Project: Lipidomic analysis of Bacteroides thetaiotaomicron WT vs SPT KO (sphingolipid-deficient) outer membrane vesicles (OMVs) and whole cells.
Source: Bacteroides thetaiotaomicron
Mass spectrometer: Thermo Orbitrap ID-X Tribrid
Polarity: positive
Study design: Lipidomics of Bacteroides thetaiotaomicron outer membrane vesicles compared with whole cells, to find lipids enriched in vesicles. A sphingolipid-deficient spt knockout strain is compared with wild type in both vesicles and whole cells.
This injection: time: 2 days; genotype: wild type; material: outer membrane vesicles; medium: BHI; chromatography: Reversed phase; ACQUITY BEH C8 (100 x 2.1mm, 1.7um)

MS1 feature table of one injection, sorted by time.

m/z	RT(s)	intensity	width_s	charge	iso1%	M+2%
620.465	484	6.0e4	3	-	-	-
611.499	486	3.2e5	3	1	37	7
722.497	486	1.4e5	3	1	44	13
609.593	486	6.3e4	5	1	52	-
443.280	487	1.2e5	9	1	23	-
454.851	487	1.0e5	10	-	-	-
312.910	487	5.7e4	8	-	-	-
360.865	487	5.2e4	11	-	-	-
334.865	487	5.1e4	9	-	-	-
470.840	487	4.8e4	10	-	-	-
406.896	487	1.2e5	10	-	-	-
474.884	487	8.1e4	10	-	-	-
536.854	487	5.7e4	11	-	-	-
572.825	488	4.8e4	9	-	-	-
478.839	488	5.4e4	9	-	-	-
607.577	488	1.1e5	3	1	50	-
549.413	488	5.2e4	3	-	-	-
776.233	489	1.7e5	3	1	62	49
664.524	490	7.5e4	3	-	-	-
547.460	490	5.9e4	3	1	43	-
681.578	491	1.1e5	3	1	43	-
1018.001	491	9.0e4	2	1	69	-
693.554	491	8.0e4	3	1	42	-
949.795	491	7.4e4	3	1	62	-
282.279	491	5.2e4	3	-	-	-
592.425	492	6.1e4	3	-	-	-
625.515	492	1.6e5	3	1	51	-
776.443	492	1.1e5	4	-	-	-
547.433	492	6.5e4	7	-	-	-
393.699	492	5.6e4	6	-	-	-
832.396	493	2.4e5	7	1	48	-
576.460	493	1.8e5	3	1	38	-
950.371	493	9.1e4	3	-	-	-
900.384	493	9.0e4	7	1	59	-
906.401	493	7.6e4	7	-	-	-
1048.180	493	7.2e4	2	1	76	-
936.355	493	7.0e4	7	-	-	-
647.497	493	6.3e4	2	-	-	-
888.400	493	5.6e4	8	-	-	-
978.761	493	5.2e4	5	1	56	-
